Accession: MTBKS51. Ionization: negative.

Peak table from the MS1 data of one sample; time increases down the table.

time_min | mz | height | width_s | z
0.94 | 469.016 | 2.9e1 | 3 | -
0.95 | 310.958 | 3.7e1 | 4 | -
0.95 | 492.997 | 3.4e1 | 3 | -
0.95 | 728.201 | 3.0e1 | 3 | -
0.96 | 176.030 | 3.7e1 | 2 | -
0.96 | 103.922 | 2.8e1 | 6 | -
0.97 | 362.712 | 3.8e1 | 8 | -
0.97 | 763.055 | 3.8e1 | 3 | -
0.98 | 579.979 | 1.9e1 | 4 | -
0.99 | 195.903 | 3.5e1 | 3 | -
0.99 | 137.007 | 2.9e1 | 7 | -
0.99 | 704.966 | 2.1e1 | 5 | -
1.00 | 333.063 | 1.3e1 | 4 | -
1.00 | 165.038 | 9.1e0 | 3 | -
1.01 | 612.944 | 3.7e1 | 5 | -
1.01 | 226.805 | 3.0e1 | 3 | -
1.01 | 197.810 | 2.1e1 | 5 | -
1.01 | 368.817 | 1.1e1 | 4 | -
1.01 | 112.988 | 1.8e1 | 5 | -
1.01 | 168.886 | 1.6e1 | 6 | -
1.01 | 613.972 | 1.3e1 | 6 | -
1.02 | 617.963 | 2.6e1 | 7 | -
1.02 | 424.024 | 1.8e1 | 3 | -
1.02 | 188.056 | 1.2e1 | 4 | -
1.02 | 740.027 | 8.1e0 | 4 | -
1.03 | 167.885 | 1.4e1 | 5 | -
1.04 | 163.063 | 1.1e1 | 5 | -
1.04 | 119.033 | 7.1e0 | 5 | -
1.05 | 286.801 | 2.6e1 | 10 | -
1.05 | 700.981 | 2.3e1 | 8 | -
1.06 | 160.843 | 1.6e1 | 6 | -
1.06 | 101.025 | 9.1e0 | 6 | -
1.07 | 342.115 | 2.9e1 | 4 | -
1.07 | 112.985 | 1.7e1 | 3 | -
1.07 | 239.910 | 6.1e0 | 5 | -
1.07 | 376.036 | 2.6e1 | 6 | -
1.08 | 173.009 | 2.6e1 | 9 | -
1.08 | 248.851 | 1.9e1 | 5 | -
1.08 | 149.044 | 1.0e1 | 3 | -
1.08 | 158.937 | 4.1e0 | 5 | -
